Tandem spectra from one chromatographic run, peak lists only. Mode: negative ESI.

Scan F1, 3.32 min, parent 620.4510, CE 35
574.454  100
339.253  59
279.232  46
340.256  45
280.235  42
293.211  34
294.214  28
311.222  22
312.225  21
308.266  18
281.247  17
282.250  15
295.227  14
296.229  12

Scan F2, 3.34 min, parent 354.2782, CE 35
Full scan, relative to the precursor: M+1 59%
354.279  100
157.052  12
125.041  3
260.877  3
92.007  3

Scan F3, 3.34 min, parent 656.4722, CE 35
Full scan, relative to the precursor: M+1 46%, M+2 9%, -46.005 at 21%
620.497  100
311.222  63
281.247  59
258.999  41
148.130  40
361.967  38
83.873  37
578.933  37
465.951  36

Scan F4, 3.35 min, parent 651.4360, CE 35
591.480  100
209.117  29
326.232  22
387.293  20
323.185  18
327.236  18
651.436  17
281.248  14
386.290  13
291.195  12
210.121  11
185.118  10
292.198  10
280.263  9

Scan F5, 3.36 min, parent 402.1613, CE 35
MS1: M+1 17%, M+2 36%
402.162  100
366.185  21
118.899  12
99.925  9
135.902  7
221.769  6
305.928  6

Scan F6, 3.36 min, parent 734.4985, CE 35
184.043  100
283.263  73
315.286  33
220.924  30
255.226  29
157.813  29
397.186  29
232.104  26

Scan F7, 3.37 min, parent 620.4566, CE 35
340.256  100
339.253  87
279.232  73
280.235  73
574.455  61
311.221  60
312.225  47
307.263  45
281.247  43
293.211  42
294.214  38
308.267  38
310.282  25
282.251  23

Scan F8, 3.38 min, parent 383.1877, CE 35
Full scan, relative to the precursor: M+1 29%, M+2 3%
383.188  100
116.928  47
99.925  15
100.933  10
84.938  5
115.920  5
339.198  4
371.188  3
353.177  2
253.252  1
321.187  1
365.177  1

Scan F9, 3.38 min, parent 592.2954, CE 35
309.206  100
592.295  95
281.247  83
311.221  82
310.209  72
312.225  69
282.251  62
171.102  48
291.195  44
279.232  43
280.235  43
292.198  33
548.306  26
251.998  24

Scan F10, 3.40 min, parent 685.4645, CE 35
639.459  100
413.221  58
281.246  56
507.320  54
309.278  49
335.221  37
174.955  34
617.476  33
153.913  24
267.194  24
124.960  24
165.961  22
394.959  21
465.832  21

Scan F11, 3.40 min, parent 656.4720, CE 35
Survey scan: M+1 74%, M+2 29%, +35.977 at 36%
124.930  100
620.490  88
392.770  86
393.360  84
225.117  83
426.161  82
105.871  79
225.942  79
461.511  78
144.192  75

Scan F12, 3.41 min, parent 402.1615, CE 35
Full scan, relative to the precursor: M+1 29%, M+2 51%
402.162  100
366.185  22
118.899  19
99.925  15
329.934  7
119.907  6
186.174  5
270.750  5

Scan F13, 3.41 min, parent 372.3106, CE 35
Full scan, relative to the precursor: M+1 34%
107.147  100
214.193  94
200.133  88
83.969  84
94.969  82
83.025  79
152.811  79

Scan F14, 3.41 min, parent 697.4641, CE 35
431.201  100
651.536  64
697.460  22
249.297  17
584.962  17
139.096  16
124.907  15
375.373  15
307.856  14

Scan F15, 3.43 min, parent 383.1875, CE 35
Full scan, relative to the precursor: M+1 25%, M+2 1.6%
383.188  100
116.928  48
99.925  14
100.933  7
115.920  6
84.938  5
339.198  5
371.188  3
353.177  2
253.252  2
321.187  1
297.242  1
365.179  1

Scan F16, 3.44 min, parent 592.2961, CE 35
281.247  100
592.295  76
311.221  73
309.206  72
310.209  63
312.225  48
282.251  42
292.198  40
291.195  35
171.102  28
279.232  27
280.235  27
251.998  20
548.306  15

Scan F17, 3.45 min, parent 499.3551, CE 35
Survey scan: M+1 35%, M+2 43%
373.859  100
169.831  99
117.898  96
127.153  94
120.940  83

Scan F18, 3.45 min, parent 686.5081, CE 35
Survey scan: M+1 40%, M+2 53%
650.533  100
686.501  13
590.476  13
508.325  9
404.245  9
209.117  7
326.232  4
386.288  3
185.117  3
280.262  3
309.204  2
640.469  2
640.416  2
434.026  2

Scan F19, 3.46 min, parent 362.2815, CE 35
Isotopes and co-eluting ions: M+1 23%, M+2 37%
61.988  100
267.879  69
138.931  64
149.991  62
322.944  62
319.814  60
98.035  58
66.073  51
233.793  51

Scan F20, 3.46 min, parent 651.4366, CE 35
591.480  100
651.436  29
209.117  15
326.232  14
386.289  13
387.291  12
327.235  11
210.121  11
311.220  10
185.117  10
281.247  10
590.477  9
280.262  8
291.195  8

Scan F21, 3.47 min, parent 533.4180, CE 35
306.908  100
90.869  68
141.878  66
73.963  64

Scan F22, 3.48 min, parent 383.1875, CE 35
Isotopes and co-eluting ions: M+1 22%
383.188  100
116.928  47
99.925  14
100.933  6
115.920  5
84.938  3
339.198  3
371.188  2
253.253  2
353.177  2
269.109  1
113.868  1
345.862  1
256.948  1

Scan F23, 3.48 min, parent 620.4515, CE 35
310.282  100
279.232  91
574.454  90
309.279  73
311.221  64
280.235  60
339.253  58
340.256  54
281.247  54
338.240  48
282.251  39
304.191  39
293.211  36
294.214  35

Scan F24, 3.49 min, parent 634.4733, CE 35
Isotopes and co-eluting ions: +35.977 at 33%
634.476  100
596.488  46
281.248  34
352.220  20
282.250  18
370.231  12
570.545  11
414.086  11
89.027  10
280.782  10
103.901  10
160.009  9

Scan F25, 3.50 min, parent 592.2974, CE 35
311.221  100
281.247  77
310.209  51
309.206  41
171.102  34
282.251  29
279.232  20
592.295  20
312.225  19
197.118  18
292.199  14
291.196  12
280.235  10
201.112  10

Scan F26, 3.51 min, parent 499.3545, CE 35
401.283  100
148.836  98
201.257  94
397.696  91
265.102  85
215.203  84
329.332  82

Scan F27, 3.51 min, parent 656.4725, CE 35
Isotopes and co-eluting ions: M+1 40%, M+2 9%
621.507  100
281.247  76
339.253  70
594.480  52
311.221  31
619.494  31
409.086  23
590.123  23
281.729  22
466.198  22
519.181  22
78.926  21
158.870  21
618.032  20

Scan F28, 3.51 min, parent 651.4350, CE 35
651.435  100
591.480  43
281.247  40
311.221  28
339.205  14
615.456  13
209.117  8
281.264  7
211.132  7
210.120  7
293.211  6
292.199  6
84.898  5
505.474  5

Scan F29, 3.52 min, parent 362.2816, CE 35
61.988  100
125.072  51
287.045  49
276.026  45
304.042  45
195.016  45
121.139  44
286.772  43
196.976  41

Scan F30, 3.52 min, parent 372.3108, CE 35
108.045  100
222.047  1
140.118  1

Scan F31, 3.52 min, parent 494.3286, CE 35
309.278  100
448.145  65
225.998  44
465.793  30
372.108  28
448.341  27
125.043  27
383.808  26
261.099  23
185.998  23
248.014  23

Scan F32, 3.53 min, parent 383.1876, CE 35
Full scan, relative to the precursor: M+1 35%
383.188  100
116.928  35
99.925  16
107.065  7
124.879  7
307.170  7

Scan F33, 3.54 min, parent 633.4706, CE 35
281.247  100
282.250  80
596.487  78
352.219  54
176.963  38
509.105  37
544.392  35

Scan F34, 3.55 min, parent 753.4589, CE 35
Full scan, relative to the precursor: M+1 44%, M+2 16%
158.975  100
100.933  71
115.920  60
116.928  2
99.925  2
692.432  2
252.794  1
213.206  1
224.038  1
169.904  1

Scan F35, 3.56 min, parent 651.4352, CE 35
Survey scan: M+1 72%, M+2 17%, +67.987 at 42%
651.435  100
281.247  33
311.221  26
591.480  14
339.206  11
615.458  11
171.102  7
293.212  5
593.475  5
369.181  4
233.114  4
333.204  4
211.133  4
358.015  4

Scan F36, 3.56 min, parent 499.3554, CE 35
480.914  100
145.004  95
162.901  95
145.947  94
84.114  88
79.935  86

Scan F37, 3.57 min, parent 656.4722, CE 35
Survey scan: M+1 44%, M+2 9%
593.476  100
311.221  94
620.498  45
211.133  33
81.954  31
409.727  31
281.248  28
83.009  27
405.812  26

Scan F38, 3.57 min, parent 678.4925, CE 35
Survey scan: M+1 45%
311.221  100
593.477  95
84.008  94
281.247  67
293.211  16
211.133  11
312.224  8
277.303  7
361.321  7
645.546  7
182.152  7
261.711  7
81.017  6
219.869  6

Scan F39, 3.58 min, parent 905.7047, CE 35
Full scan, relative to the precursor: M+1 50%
905.705  100
311.221  52
281.247  29
623.451  23
293.210  16
329.232  13
593.476  8
171.102  8
139.112  4
211.132  4
311.166  3
838.754  3
573.456  3
319.862  3

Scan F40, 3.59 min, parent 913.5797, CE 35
913.579  100
257.154  25
559.058  19
313.357  19
783.870  19
695.882  18
172.089  17
94.128  8

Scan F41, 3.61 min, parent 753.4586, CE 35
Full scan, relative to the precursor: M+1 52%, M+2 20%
158.975  100
100.933  75
115.920  40
116.928  3
216.007  3
746.856  2
194.218  2
562.035  2
179.201  2
173.001  2
135.054  2
99.925  2
108.894  1
102.995  1

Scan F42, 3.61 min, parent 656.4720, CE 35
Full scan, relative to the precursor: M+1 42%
311.221  100
593.478  61
399.722  27
281.248  27
169.864  26
441.241  24
149.092  24
339.799  24
180.804  24
110.019  21

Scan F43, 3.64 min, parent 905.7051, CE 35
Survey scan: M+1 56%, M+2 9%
905.704  100
311.221  51
281.247  31
623.450  24
293.210  16
329.230  16
593.474  15
171.101  9
211.132  5
452.856  4
754.208  3
435.045  3
447.424  3
139.112  3

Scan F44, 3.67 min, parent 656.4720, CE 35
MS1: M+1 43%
311.222  100
593.477  70
620.496  49
177.085  44
547.492  42
154.089  40

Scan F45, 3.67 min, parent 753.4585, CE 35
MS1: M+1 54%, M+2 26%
158.975  100
100.933  79
115.920  43
159.975  25
101.933  20
116.920  14
323.659  5
576.272  5
174.221  4
178.886  4
120.907  3
99.951  3

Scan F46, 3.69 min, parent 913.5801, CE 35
913.580  100
843.509  25
257.154  20
403.690  19
519.411  19
441.753  17
209.812  16
259.327  15
152.907  14
159.831  14
163.034  13
142.851  12
124.867  11

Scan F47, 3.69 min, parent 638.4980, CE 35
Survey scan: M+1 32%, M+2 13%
281.247  100
498.911  82
105.859  74
89.909  73

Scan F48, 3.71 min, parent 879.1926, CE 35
311.220  100
762.602  85
401.963  83
637.316  81
822.814  74
125.003  65
137.843  51
109.111  50
100.090  46
91.957  39
92.053  38

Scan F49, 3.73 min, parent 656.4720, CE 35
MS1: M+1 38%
311.221  100
593.479  94
281.248  90
239.079  72
269.902  66
145.171  62
331.755  59
223.908  57
384.421  55
258.974  55
121.932  53
203.771  48

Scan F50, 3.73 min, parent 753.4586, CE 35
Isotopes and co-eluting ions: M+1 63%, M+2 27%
158.975  100
100.933  70
115.920  46
518.674  2
99.925  2
116.928  2
327.002  2
222.169  2
507.794  2
107.068  1
90.083  1

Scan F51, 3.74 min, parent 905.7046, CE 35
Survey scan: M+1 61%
905.704  100
311.221  54
281.247  24
623.450  24
593.477  15
329.231  15
293.210  13
211.132  7
171.101  6
311.167  5
846.859  3
848.171  2
543.913  2
201.112  2

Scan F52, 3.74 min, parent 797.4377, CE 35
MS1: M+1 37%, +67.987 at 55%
615.458  100
281.247  65
311.221  54
349.235  43
112.985  37
661.461  19
233.115  14
379.208  14
171.102  12
359.965  12
333.204  11
261.167  10
751.433  10
182.914  8

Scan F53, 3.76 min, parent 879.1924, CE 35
642.577  100
290.098  99
313.378  97
531.404  92
145.146  72
142.074  68
105.913  63
124.948  59

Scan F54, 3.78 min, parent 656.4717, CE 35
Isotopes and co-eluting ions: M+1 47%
349.132  100
422.409  99
620.496  98
545.356  87
102.942  86
454.954  85
500.374  85
121.134  84
479.472  84
269.103  79
198.775  78
192.939  73

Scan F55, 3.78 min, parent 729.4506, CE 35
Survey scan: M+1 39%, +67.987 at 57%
615.463  100
281.249  60
311.223  50
112.986  43
661.469  28
349.237  23
233.116  22
593.481  19
379.212  11
683.452  7
293.212  7
171.103  7
333.205  6
196.853  6

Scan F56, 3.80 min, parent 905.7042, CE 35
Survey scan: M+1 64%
905.705  100
311.221  48
281.247  26
623.450  22
293.210  12
593.475  12
329.231  8
171.102  8
211.133  6
599.591  2
691.936  2
718.358  2
454.003  2
554.648  2

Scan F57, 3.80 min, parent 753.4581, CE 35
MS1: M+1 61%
158.975  100
100.933  98
115.920  48
467.254  8
457.939  7
531.195  7
291.786  7
308.978  6
123.116  6
134.120  5
107.092  5
112.985  5
153.040  5
96.960  4

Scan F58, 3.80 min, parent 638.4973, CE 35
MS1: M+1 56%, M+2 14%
281.247  100
574.483  66
453.718  34
104.937  30
408.415  30
178.134  27

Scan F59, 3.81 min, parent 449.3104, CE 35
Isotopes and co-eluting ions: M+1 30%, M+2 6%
407.351  100
139.076  46
281.247  34
127.039  24
341.304  19
83.050  15
121.065  15
145.840  13
125.039  13
340.917  13
170.873  12

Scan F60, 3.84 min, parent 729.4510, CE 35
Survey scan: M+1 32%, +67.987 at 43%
615.463  100
112.986  52
281.249  52
661.468  49
311.223  42
349.237  33
593.479  18
171.102  16
125.020  11
293.212  10
207.101  9
215.929  8
156.841  8
104.868  7

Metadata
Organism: Homo sapiens
MS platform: Obitrap ID-X Tribrid
Study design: Human tibial bone from four body donors was sampled fresh and again after skeletonisation outdoors at several post-mortem intervals. Metabolomics and lipidomics were run to find markers that separate fresh from decomposed bone and estimate the post-mortem interval.
Time: 872 days post-mortem
Material: tibial bone
Method: HILIC, negative ESI, metabolomics
Clinical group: deceased body donor
Decomposition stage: Skeletonised
Dataset: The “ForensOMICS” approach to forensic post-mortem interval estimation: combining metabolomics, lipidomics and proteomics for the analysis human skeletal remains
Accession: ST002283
